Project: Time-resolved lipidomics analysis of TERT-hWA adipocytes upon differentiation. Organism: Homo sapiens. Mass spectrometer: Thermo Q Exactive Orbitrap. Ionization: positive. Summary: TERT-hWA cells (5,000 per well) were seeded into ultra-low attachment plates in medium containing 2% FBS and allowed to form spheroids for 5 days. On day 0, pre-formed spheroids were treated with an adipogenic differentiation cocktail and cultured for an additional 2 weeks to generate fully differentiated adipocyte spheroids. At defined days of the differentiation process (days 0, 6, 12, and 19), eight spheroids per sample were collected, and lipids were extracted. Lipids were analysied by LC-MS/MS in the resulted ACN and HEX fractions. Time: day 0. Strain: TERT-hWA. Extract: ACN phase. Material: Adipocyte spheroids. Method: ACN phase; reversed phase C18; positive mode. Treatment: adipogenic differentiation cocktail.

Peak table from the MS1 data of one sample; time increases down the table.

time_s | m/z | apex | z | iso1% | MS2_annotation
263 | 554.177 | 7.7e5 | 1 | 51 |
263 | 582.208 | 3.3e5 | 1 | 48 |
266 | 452.395 | 8.4e5 | 1 | 26 |
269 | 557.414 | 1.1e6 | 2 | 60 |
269 | 622.411 | 2.6e5 | 1 | 41 |
269 | 587.374 | 2.6e5 | - | - |
269 | 256.264 | 2.5e5 | - | - |
269 | 530.385 | 2.1e5 | - | - |
269 | 605.385 | 1.9e5 | - | - |
271 | 535.401 | 1.1e6 | 2 | 60 |
271 | 408.369 | 8.2e5 | 1 | 26 |
274 | 513.388 | 1.1e6 | 2 | 58 |
279 | 524.372 | 1.5e6 | 1 | 28 | LPC 18:0, C26H54NO7P [M+H]+
279 | 491.375 | 8.8e5 | 2 | 56 |
279 | 364.342 | 6.1e5 | 1 | 20 |
279 | 964.715 | 2.2e5 | - | - |
282 | 469.362 | 7.1e5 | 2 | 54 |
282 | 920.689 | 2.5e5 | 1 | 43 |
282 | 392.374 | 2.0e5 | 1 | 23 |
287 | 431.385 | 5.1e5 | - | - |
287 | 447.348 | 3.8e5 | 2 | 47 |
287 | 876.662 | 3.0e5 | - | - |
290 | 393.290 | 2.9e5 | 1 | 14 |
290 | 348.347 | 1.7e5 | 1 | 24 |
290 | 303.290 | 1.7e5 | - | - |
293 | 832.636 | 3.5e5 | 1 | 47 |
293 | 374.222 | 2.1e5 | - | - |
295 | 788.610 | 3.8e5 | 1 | 50 | C40H86NO13+
295 | 548.394 | 1.6e5 | 3 | 65 |
298 | 791.560 | 1.7e5 | 2 | 72 |
298 | 533.718 | 1.6e5 | 3 | 89 |
301 | 744.584 | 3.7e5 | 1 | 48 | C38H82NO12+
301 | 769.547 | 2.1e5 | 2 | 82 |
301 | 519.043 | 1.7e5 | - | - |
304 | 747.534 | 3.1e5 | - | - |
306 | 431.385 | 6.9e5 | 1 | 26 |
306 | 408.310 | 4.6e5 | 1 | 24 |
306 | 725.521 | 4.4e5 | 2 | 66 |
306 | 700.558 | 3.8e5 | 1 | 41 |
306 | 406.330 | 1.9e5 | 1 | 29 | C23H45NNaO3+
309 | 703.508 | 4.9e5 | 2 | 82 |
312 | 681.495 | 6.3e5 | 2 | 88 |
312 | 656.531 | 3.8e5 | - | - |
314 | 659.482 | 7.4e5 | 2 | 72 |
317 | 448.321 | 3.5e5 | 1 | 29 |
317 | 612.505 | 2.8e5 | - | - |
320 | 637.469 | 7.0e5 | 2 | 64 |
322 | 628.195 | 9.7e5 | 1 | 56 |
322 | 615.456 | 7.4e5 | 2 | 64 |
322 | 656.227 | 2.2e5 | 1 | 60 |
325 | 593.443 | 7.5e5 | 2 | 68 |
325 | 568.479 | 2.6e5 | - | - | C30H66NO8+
325 | 358.251 | 2.1e5 | - | - |
325 | 472.379 | 2.0e5 | 1 | 39 |
328 | 284.295 | 7.9e5 | 1 | 20 |
328 | 571.430 | 7.1e5 | 2 | 57 |
328 | 634.447 | 4.5e5 | - | - |
328 | 571.379 | 3.2e5 | - | - |
330 | 524.453 | 2.2e5 | - | - |
330 | 328.321 | 1.6e5 | - | - |
333 | 549.417 | 6.7e5 | 2 | 49 |
336 | 803.544 | 6.9e5 | 1 | 58 |
336 | 527.403 | 5.8e5 | 2 | 54 |
339 | 413.267 | 1.0e7 | 1 | 25 |
339 | 429.241 | 2.2e6 | 1 | 27 |
339 | 454.293 | 4.2e5 | 1 | 39 |
339 | 480.426 | 2.2e5 | - | - |
341 | 436.343 | 2.0e7 | 1 | 28 | C26H46NO4+
341 | 391.285 | 1.9e7 | 1 | 26 |
341 | 492.405 | 5.5e5 | 1 | 32 |
341 | 422.327 | 4.3e5 | 1 | 24 |
341 | 505.390 | 3.8e5 | 2 | 59 |
341 | 450.358 | 2.5e5 | 1 | 26 |
341 | 436.871 | 1.9e5 | - | - |
344 | 483.377 | 3.0e5 | 2 | 49 |
344 | 368.883 | 2.1e5 | - | - |
347 | 436.400 | 1.7e5 | - | - |
349 | 416.374 | 9.1e6 | 1 | 26 |
349 | 371.316 | 8.0e6 | 1 | 24 | Di(2-ethylhexyl) adipate, C22H42O4 [M+H]+
349 | 393.298 | 5.9e6 | 1 | 26 |
349 | 388.343 | 3.8e6 | 1 | 22 | C22H46NO4+
349 | 409.272 | 7.5e5 | 1 | 27 |
349 | 783.575 | 4.8e5 | 1 | 55 |
349 | 590.398 | 4.8e5 | 1 | 42 |
349 | 402.358 | 2.7e5 | 1 | 30 |
349 | 300.896 | 2.6e5 | - | - |
355 | 401.342 | 1.9e5 | - | - |
358 | 545.340 | 3.7e5 | 1 | 35 |
363 | 562.366 | 2.9e5 | 1 | 38 |
363 | 538.145 | 2.1e5 | 1 | 54 |
363 | 567.322 | 1.8e5 | 1 | 35 |
366 | 478.178 | 2.9e5 | 1 | 40 |
366 | 497.259 | 2.4e5 | 1 | 35 |
368 | 504.361 | 3.6e6 | 1 | 33 |
368 | 476.329 | 2.5e6 | 1 | 31 |
368 | 459.303 | 7.9e5 | 1 | 32 |
371 | 481.285 | 8.0e5 | 1 | 32 |
371 | 560.423 | 2.3e5 | - | - |
374 | 702.214 | 8.6e5 | 1 | 61 |
374 | 730.245 | 1.7e5 | 1 | 62 |
379 | 368.425 | 4.5e5 | 1 | 25 |
379 | 983.565 | 2.5e5 | 1 | 63 |
382 | 419.316 | 1.5e6 | 1 | 30 |
384 | 441.298 | 1.3e6 | 1 | 31 |
387 | 464.374 | 1.4e6 | 1 | 33 |
387 | 457.272 | 3.2e5 | 1 | 31 |
398 | 548.387 | 1.4e6 | 1 | 35 |
398 | 503.329 | 9.6e5 | 1 | 33 |
398 | 520.356 | 6.0e5 | - | - |
398 | 442.332 | 1.7e5 | 1 | 40 |
408 | 312.326 | 2.9e5 | 1 | 24 |
416 | 338.342 | 8.2e5 | 1 | 22 |
416 | 478.390 | 6.4e5 | 1 | 32 |
416 | 433.332 | 5.8e5 | 1 | 29 |
416 | 455.314 | 5.8e5 | 1 | 29 |
424 | 575.374 | 1.8e5 | 1 | 38 |
429 | 612.164 | 2.6e5 | 1 | 55 |
432 | 552.198 | 9.7e5 | 1 | 51 |
432 | 776.233 | 6.1e5 | 1 | 69 |
435 | 647.423 | 1.6e5 | - | - |
437 | 1159.686 | 1.6e5 | 1 | 79 |
448 | 447.347 | 5.1e6 | 1 | 31 |
448 | 469.329 | 4.6e6 | 1 | 32 |
448 | 492.405 | 4.4e6 | 1 | 32 |
448 | 485.303 | 1.1e6 | 1 | 33 |
451 | 915.669 | 2.0e5 | 1 | 63 |
464 | 576.406 | 3.1e5 | 1 | 41 |
467 | 425.363 | 4.0e5 | 1 | 31 |
475 | 483.345 | 6.4e5 | 1 | 30 |
475 | 461.363 | 5.8e5 | - | - |
475 | 506.421 | 5.1e5 | 1 | 35 |
475 | 470.421 | 3.1e5 | 1 | 31 |
491 | 516.427 | 3.2e5 | 1 | 30 | C29H54O6 [M+NH4]+
491 | 255.059 | 2.1e5 | - | - |
493 | 850.252 | 4.2e5 | 1 | 68 |
493 | 521.382 | 2.4e5 | 1 | 33 |
496 | 686.183 | 2.2e5 | 1 | 60 |
499 | 462.362 | 2.6e5 | 1 | 27 |
499 | 490.393 | 2.2e5 | 1 | 26 |
501 | 626.216 | 1.3e6 | 1 | 55 |
501 | 467.317 | 2.3e5 | 1 | 26 |
501 | 654.248 | 1.6e5 | 1 | 52 |
509 | 847.604 | 3.3e5 | 1 | 49 |
509 | 675.544 | 2.1e5 | 1 | 42 | SM 32:1;O2, C37H75N2O6P [M+H]+
512 | 553.391 | 6.8e5 | 1 | 34 |
512 | 531.409 | 5.0e5 | 1 | 32 |
512 | 576.467 | 2.5e5 | - | - |
515 | 701.560 | 3.1e5 | 1 | 43 | SM 34:2;O2, C39H77N2O6P [M+H]+
525 | 759.588 | 4.1e6 | 1 | 43 |
525 | 570.548 | 1.1e6 | 1 | 35 |
525 | 764.544 | 8.2e5 | 1 | 41 |
525 | 742.562 | 5.4e5 | 1 | 39 |
525 | 786.526 | 4.6e5 | 1 | 41 |
525 | 755.558 | 3.7e5 | - | - |
525 | 758.583 | 2.7e5 | - | - |
525 | 704.523 | 1.8e5 | 1 | 40 | PC 30:1, C38H74NO8P [M+H]+
531 | 1194.820 | 2.2e5 | 1 | 94 |
533 | 730.539 | 3.1e5 | 1 | 45 | PC 32:2, C40H76NO8P [M+H]+
539 | 253.180 | 1.7e5 | - | - |
544 | 806.570 | 5.6e5 | 1 | 48 | PC 38:6, C46H80NO8P [M+H]+
544 | 780.555 | 5.3e5 | 1 | 49 | PC 36:5, C44H78NO8P [M+H]+
544 | 756.556 | 2.9e5 | 1 | 43 | PC 34:3, C42H78NO8P [M+H]+
552 | 924.271 | 3.1e5 | 1 | 86 |
552 | 689.560 | 2.1e5 | 1 | 41 |
555 | 904.592 | 5.3e5 | 1 | 51 |
565 | 718.539 | 1.6e5 | 1 | 44 |
568 | 544.458 | 2.2e5 | 1 | 33 | C31H58O6 [M+NH4]+
568 | 549.414 | 1.8e5 | 1 | 33 | C31H58O6 [M+Na]+
568 | 744.555 | 1.7e5 | 1 | 44 |
571 | 752.490 | 1.0e6 | 1 | 55 |
571 | 547.400 | 3.5e5 | 1 | 31 |
571 | 353.248 | 3.2e5 | 1 | 32 |
571 | 569.382 | 2.7e5 | 1 | 39 |
571 | 443.280 | 2.5e5 | 1 | 33 |
571 | 383.222 | 1.8e5 | - | - |
571 | 592.458 | 1.6e5 | - | - |
573 | 700.235 | 6.2e5 | 1 | 66 |
581 | 536.166 | 1.8e6 | 1 | 48 |
592 | 738.648 | 1.6e7 | 1 | 46 |
592 | 703.576 | 4.2e6 | 1 | 45 |
592 | 760.629 | 1.6e6 | 1 | 41 |
592 | 737.641 | 6.8e5 | - | - |
592 | 725.558 | 4.0e5 | 1 | 44 |
592 | 828.617 | 2.7e5 | 1 | 48 |
592 | 722.513 | 2.7e5 | 1 | 42 | C41H73NO7P+
595 | 808.586 | 1.8e6 | 1 | 52 |
595 | 782.570 | 1.5e6 | 1 | 48 |
595 | 706.539 | 7.6e5 | 1 | 45 | PC 30:0, C38H76NO8P [M+H]+
595 | 834.601 | 2.6e5 | 1 | 57 | PC 40:6, C48H84NO8P [M+H]+
595 | 739.597 | 2.1e5 | 1 | 44 |
603 | 766.539 | 2.9e5 | 1 | 47 | C43H77NO8P+
606 | 732.554 | 2.7e6 | 1 | 44 |
608 | 758.569 | 3.3e6 | 1 | 46 | PC 34:2, C42H80NO8P [M+H]+
608 | 784.585 | 2.0e6 | 1 | 48 |
608 | 780.551 | 2.3e5 | 1 | 47 | C42H80NO8P [M+Na]+
611 | 998.290 | 2.3e5 | 1 | 96 |
622 | 509.504 | 5.0e5 | 1 | 33 | C32H65N2O2+
622 | 531.486 | 2.5e5 | 1 | 34 |
622 | 554.562 | 2.1e5 | 1 | 41 |
627 | 705.591 | 7.0e5 | 1 | 42 | SM 34:0;O2, C39H81N2O6P [M+H]+
627 | 810.598 | 6.3e5 | 1 | 44 | C46H84NO8P [M+H]+
630 | 753.613 | 1.3e8 | 1 | 45 |
630 | 775.594 | 1.5e7 | 1 | 47 |
630 | 752.608 | 8.5e6 | - | - |
630 | 843.582 | 3.0e6 | 1 | 49 |
630 | 776.096 | 1.5e6 | 1 | 12 |
630 | 764.603 | 7.2e5 | 2 | 86 |
630 | 911.570 | 5.3e5 | 1 | 53 |
630 | 833.551 | 3.2e5 | 1 | 50 |
630 | 736.607 | 1.9e5 | 1 | 35 |
630 | 842.577 | 1.7e5 | - | - |
630 | 1151.896 | 1.6e5 | 2 | 97 |
633 | 774.588 | 9.4e5 | - | - |
633 | 753.684 | 8.9e5 | 1 | 43 |
633 | 791.566 | 7.1e5 | 1 | 40 |
633 | 772.584 | 6.0e5 | 1 | 53 | C43H82NO8P [M+H]+
633 | 753.670 | 5.0e5 | 1 | 52 |
633 | 753.705 | 2.7e5 | 1 | 42 |
633 | 979.557 | 2.6e5 | 1 | 47 |
633 | 775.094 | 2.1e5 | - | - |
633 | 810.088 | 1.8e5 | - | - |
633 | 860.570 | 1.7e5 | 1 | 58 |
636 | 751.600 | 2.8e5 | - | - |
636 | 766.536 | 1.7e5 | - | - |
636 | 513.371 | 1.6e5 | - | - |
638 | 746.570 | 1.0e6 | 1 | 46 | C41H80NO8P [M+H]+
638 | 720.554 | 4.4e5 | 1 | 42 | PC 31:0, C39H78NO8P [M+H]+
638 | 717.590 | 2.8e5 | 1 | 43 | C40H81N2O6P [M+H]+
641 | 711.567 | 1.7e6 | 1 | 42 |
644 | 724.526 | 7.7e5 | 1 | 44 | C41H75NO7P+
644 | 790.559 | 6.4e5 | - | - |
644 | 253.180 | 2.3e5 | - | - |
649 | 663.454 | 3.5e7 | 1 | 46 | Tris(2,4-di-tert-butylphenyl)phosphate, C42H63O4P [M+H]+
649 | 708.512 | 3.2e7 | 1 | 50 |
649 | 680.481 | 3.2e7 | 1 | 47 |
649 | 685.436 | 1.6e7 | 1 | 46 |
649 | 764.574 | 6.4e6 | 1 | 50 |
649 | 750.560 | 2.3e6 | 1 | 59 |
649 | 736.543 | 1.6e6 | 1 | 54 |
649 | 723.509 | 1.2e6 | - | - |
649 | 694.496 | 1.2e6 | 1 | 40 |
649 | 726.462 | 1.2e6 | 1 | 49 |
649 | 778.589 | 4.0e5 | 1 | 57 |
649 | 722.530 | 3.9e5 | - | - |
649 | 784.529 | 2.7e5 | 1 | 42 |
649 | 792.605 | 1.8e5 | - | - |
649 | 824.522 | 1.7e5 | 1 | 34 |
652 | 701.410 | 3.2e6 | 1 | 50 |
652 | 1075.713 | 2.2e5 | 1 | 82 |
652 | 721.507 | 1.7e5 | - | - |
655 | 610.185 | 9.1e6 | 1 | 56 |
660 | 834.601 | 3.4e5 | 1 | 60 | C48H85NO8P+
671 | 1072.309 | 1.6e5 | 1 | 89 |
674 | 731.469 | 2.9e5 | 1 | 46 |
674 | 550.218 | 1.8e5 | 1 | 52 |
676 | 786.601 | 5.5e6 | 1 | 49 | C44H85NO8P+
676 | 808.584 | 4.5e5 | - | - |
676 | 537.396 | 3.8e5 | 1 | 34 |
676 | 532.440 | 2.2e5 | - | - |
676 | 750.543 | 2.1e5 | 1 | 56 |
679 | 560.502 | 6.0e5 | 1 | 37 |
679 | 538.520 | 5.2e5 | 1 | 38 | Cer 34:1;O2, C34H67NO3 [M+H]+
682 | 760.586 | 1.1e7 | 1 | 48 | PC 34:1, C42H82NO8P [M+H]+
682 | 782.568 | 8.1e5 | 1 | 53 | C42H82NNaO8P+
682 | 744.555 | 4.6e5 | 1 | 43 |
682 | 850.555 | 1.6e5 | 1 | 46 |
684 | 810.602 | 1.6e6 | 1 | 53 | PC 38:4, C46H84NO8P [M+H]+
684 | 836.617 | 4.2e5 | 1 | 50 |
684 | 718.540 | 3.1e5 | 1 | 48 |
687 | 731.607 | 3.8e5 | 1 | 44 | SM 36:1;O2, C41H83N2O6P [M+H]+
690 | 734.571 | 2.1e6 | 1 | 43 |
690 | 768.555 | 7.0e5 | 1 | 49 |
714 | 537.536 | 1.3e7 | 1 | 37 |
714 | 559.518 | 7.1e6 | 1 | 38 |
714 | 582.594 | 5.0e6 | 1 | 39 |
714 | 638.657 | 7.2e5 | 1 | 45 |
714 | 624.641 | 2.6e5 | 1 | 48 |
714 | 568.579 | 2.0e5 | 1 | 38 |
714 | 1096.047 | 1.9e5 | 1 | 73 |
714 | 610.625 | 1.7e5 | 1 | 41 |
716 | 575.492 | 5.9e5 | 1 | 41 |
722 | 684.204 | 1.3e7 | 1 | 65 |
724 | 812.617 | 5.2e5 | 1 | 50 | PC 38:3, C46H86NO8P [M+H]+
730 | 774.602 | 5.1e5 | - | - |
732 | 752.560 | 6.7e5 | 1 | 49 | C43H79NO7P+
732 | 702.543 | 1.9e5 | 1 | 45 |
735 | 679.432 | 1.9e5 | 1 | 47 |
735 | 748.586 | 1.7e5 | 1 | 42 |
740 | 744.171 | 4.1e5 | 1 | 72 |
754 | 624.237 | 3.9e6 | 1 | 59 |
754 | 746.606 | 2.0e5 | 1 | 47 |
762 | 814.633 | 1.7e5 | 1 | 51 |
775 | 746.570 | 4.7e5 | 1 | 52 |
778 | 810.600 | 2.6e5 | 1 | 54 | C44H86NNaO8P+
781 | 788.617 | 3.0e6 | 1 | 49 | C44H86NO8P [M+H]+
786 | 553.460 | 2.0e6 | 1 | 38 |
789 | 548.505 | 1.5e7 | 1 | 39 |
789 | 569.434 | 5.8e6 | 1 | 38 |
789 | 576.536 | 4.7e6 | 1 | 43 |
789 | 475.415 | 4.6e5 | 1 | 37 |
789 | 762.601 | 4.2e5 | 1 | 42 | PC 34:0, C42H84NO8P [M+H]+
789 | 562.520 | 2.5e5 | 1 | 36 |
791 | 531.478 | 2.1e5 | 1 | 37 |
794 | 758.223 | 7.7e6 | 1 | 72 |
810 | 565.568 | 6.3e6 | 1 | 40 | C36H73N2O2+
810 | 587.549 | 3.7e6 | 1 | 41 |
810 | 610.625 | 2.1e6 | 1 | 43 |
810 | 666.688 | 3.5e5 | 1 | 47 |
810 | 603.523 | 2.9e5 | 1 | 43 |
810 | 643.528 | 2.3e5 | 1 | 41 |
810 | 638.573 | 1.7e5 | 1 | 38 |
815 | 818.190 | 2.2e5 | 1 | 75 |
831 | 698.256 | 6.8e6 | 1 | 69 |
831 | 726.287 | 2.0e5 | 1 | 64 |
850 | 813.685 | 4.1e5 | 1 | 54 | SM 42:2;O2, C47H93N2O6P [M+H]+
863 | 832.242 | 2.6e6 | 1 | 78 |
866 | 647.460 | 4.2e6 | 1 | 45 |
866 | 430.244 | 1.9e5 | - | - |
882 | 787.670 | 3.2e5 | 1 | 48 |
901 | 772.275 | 2.8e6 | 1 | 74 |
903 | 593.599 | 1.2e6 | 1 | 41 |
903 | 615.581 | 7.0e5 | 1 | 42 |
903 | 638.657 | 3.5e5 | 1 | 46 |
922 | 906.260 | 7.3e5 | 1 | 76 |
962 | 846.294 | 5.4e5 | 1 | 81 |
970 | 815.701 | 2.7e5 | 1 | 55 | SM 42:1;O2, C47H95N2O6P [M+H]+
978 | 980.280 | 3.5e5 | 1 | 93 |
991 | 359.241 | 1.6e5 | - | - |
1028 | 1054.299 | 2.6e5 | 1 | 91 |
1076 | 1128.318 | 2.1e5 | 1 | 103 |
1132 | 760.823 | 1.9e5 | - | - |
1142 | 770.852 | 2.1e5 | - | - |
1153 | 702.864 | 3.0e5 | - | - |
1153 | 351.100 | 2.8e5 | - | - |
1161 | 430.914 | 1.4e6 | 1 | 8 |
1172 | 317.115 | 2.0e5 | - | - |
1180 | 705.583 | 1.9e5 | 1 | 42 |
1227 | 566.889 | 6.1e5 | - | - |
1230 | 498.902 | 8.9e5 | - | - |
1235 | 905.757 | 1.7e5 | 1 | 62 |
1238 | 634.877 | 4.3e5 | - | - |
1243 | 874.787 | 2.6e5 | 1 | 54 | TG 52:3, C55H100O6 [M+NH4]+
1243 | 879.742 | 2.4e5 | 1 | 58 |
1249 | 556.861 | 4.2e5 | - | - |
1267 | 692.836 | 2.7e5 | 1 | 18 |
1289 | 902.818 | 2.7e5 | 1 | 57 | TG 54:3, C57H104O6 [M+NH4]+
1289 | 907.773 | 2.6e5 | 1 | 57 |
1299 | 876.802 | 2.3e5 | 1 | 54 |
1299 | 881.757 | 2.0e5 | 1 | 68 |
1302 | 624.848 | 3.3e5 | 1 | 14 |
1315 | 515.892 | 1.8e5 | - | - |
1334 | 490.870 | 2.0e5 | - | - |
1360 | 393.299 | 3.4e5 | - | - |
1614 | 251.047 | 4.4e5 | - | - |
1619 | 548.505 | 3.6e6 | 1 | 39 | C35H66NO3+
1622 | 328.012 | 3.2e5 | - | - |
1627 | 419.316 | 5.8e5 | - | - | C26H43O4+
1627 | 562.366 | 1.8e5 | 1 | 39 |
1630 | 363.253 | 2.0e5 | - | - |
1630 | 492.442 | 1.6e5 | - | - |
1630 | 314.196 | 1.6e5 | - | - |
1635 | 526.432 | 4.3e5 | - | - | C27H60NO8+
1635 | 297.242 | 3.4e5 | - | - |
1635 | 475.415 | 1.8e5 | - | - |
1638 | 393.290 | 2.2e5 | - | - |
1638 | 319.225 | 1.8e5 | - | - |
1641 | 313.144 | 3.2e6 | 1 | 22 | C19H20O4 [M+H]+
1641 | 277.129 | 5.5e5 | - | - | C12H21O7+
1643 | 492.405 | 5.4e5 | - | - | C30H54NO4+
1643 | 370.129 | 1.8e5 | - | - |
1646 | 331.002 | 9.0e5 | - | - |
1646 | 478.390 | 3.1e5 | - | - |
1649 | 391.285 | 9.1e6 | 1 | 26 |
1649 | 251.186 | 6.5e5 | - | - | C12H27O5+
1649 | 378.249 | 3.7e5 | - | - |
1649 | 265.217 | 1.9e5 | - | - |
1651 | 371.316 | 7.8e5 | - | - | C22H43O4+
1657 | 327.078 | 1.3e6 | - | - |
1659 | 273.185 | 3.4e5 | - | - |
1659 | 764.575 | 2.4e5 | - | - |
1662 | 361.222 | 4.1e5 | - | - | Tributyl citrate, C18H32O7 [M+H]+
1662 | 255.159 | 3.2e5 | - | - |
1662 | 330.009 | 2.9e5 | - | - |
1662 | 439.383 | 1.7e5 | - | - |
1664 | 280.163 | 1.3e6 | - | - |
1667 | 286.958 | 1.4e6 | - | - |
1667 | 294.155 | 2.1e5 | - | - |
1667 | 356.279 | 1.6e5 | - | - |
1670 | 284.961 | 1.5e6 | - | - | C6H12Cl3O4P [M+H]+
1670 | 369.125 | 6.8e5 | - | - | C21H22O4P+
1670 | 482.406 | 5.5e5 | - | - | C25H56NO7+
1672 | 424.364 | 3.6e5 | - | - |
1672 | 279.232 | 1.7e5 | - | - |
1672 | 334.186 | 1.6e5 | - | - |
1675 | 279.159 | 7.4e6 | - | - | C16H23O4+
1675 | 329.005 | 2.7e6 | - | - |
1675 | 556.443 | 2.4e5 | - | - |
1675 | 262.913 | 2.1e5 | - | - |
1675 | 372.320 | 1.9e5 | - | - |
1675 | 403.233 | 1.7e5 | - | - |
